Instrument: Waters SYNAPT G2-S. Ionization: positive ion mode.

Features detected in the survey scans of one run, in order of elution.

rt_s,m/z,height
325,485.138,1.5e3
325,407.131,1.0e3
325,253.142,8.8e2
325,175.076,7.9e2
325,331.208,7.4e2
325,167.918,5.9e2
325,250.898,3.0e2
325,289.214,2.2e2
325,226.966,1.9e2
328,203.106,1.4e3
328,425.143,6.9e2
328,331.191,5.7e2
328,153.023,3.4e2
328,130.009,2.6e2
328,152.062,2.2e2
328,229.155,2.2e2
333,221.154,1.0e3
336,425.139,9.3e2
336,112.956,7.9e2
336,194.928,2.6e2
336,415.155,2.5e2
336,201.887,2.3e2
336,138.991,2.1e2
341,345.187,1.1e3
344,297.167,1.1e3
344,373.149,5.5e2
349,369.151,5.2e2
349,131.951,4.6e2
352,129.070,1.7e3
352,203.107,1.4e3
352,142.078,1.2e3
352,236.167,9.0e2
352,243.138,8.9e2
352,207.112,8.3e2
352,205.085,5.8e2
356,172.976,1.6e3
356,145.102,1.6e3
356,187.111,8.4e2
356,273.166,6.1e2
356,163.075,5.7e2
356,116.976,4.3e2
361,247.132,1.6e3
361,421.148,1.3e3
361,147.044,1.3e3
361,245.116,1.3e3
361,217.122,1.1e3
361,185.116,6.5e2
361,117.960,3.0e2
369,145.066,1.2e3
369,472.220,1.2e3
369,247.096,8.9e2
373,201.127,1.4e3
373,161.096,1.3e3
373,449.177,1.0e3
373,429.174,7.9e2
373,363.177,7.8e2
373,311.145,7.3e2
373,527.246,6.9e2
377,149.133,1.5e3
377,195.138,1.5e3
377,315.177,1.4e3
377,177.128,1.2e3
377,165.070,1.2e3
377,118.065,1.1e3
377,225.164,9.5e2
377,189.127,8.4e2
377,307.152,8.4e2
377,181.086,4.4e2
381,123.117,1.7e3
381,171.117,1.4e3
381,259.132,1.4e3
381,172.976,1.4e3
381,203.143,1.3e3
381,189.091,1.0e3
381,493.166,1.0e3
385,163.112,9.0e2
385,303.157,8.2e2
385,401.214,6.5e2
385,451.159,6.1e2
389,180.102,1.5e3
389,229.158,1.4e3
389,481.202,1.4e3
389,153.069,1.3e3
389,299.127,9.4e2
389,159.081,7.5e2
389,305.172,7.2e2
389,173.096,5.8e2
393,137.060,1.5e3
393,247.169,1.5e3
393,378.227,1.4e3
393,147.080,8.6e2
393,239.164,7.6e2
398,135.117,1.6e3
398,193.122,1.6e3
398,263.162,1.5e3
398,119.086,1.4e3
398,511.249,1.4e3
398,595.346,1.4e3
398,553.259,1.2e3
398,365.194,1.0e3
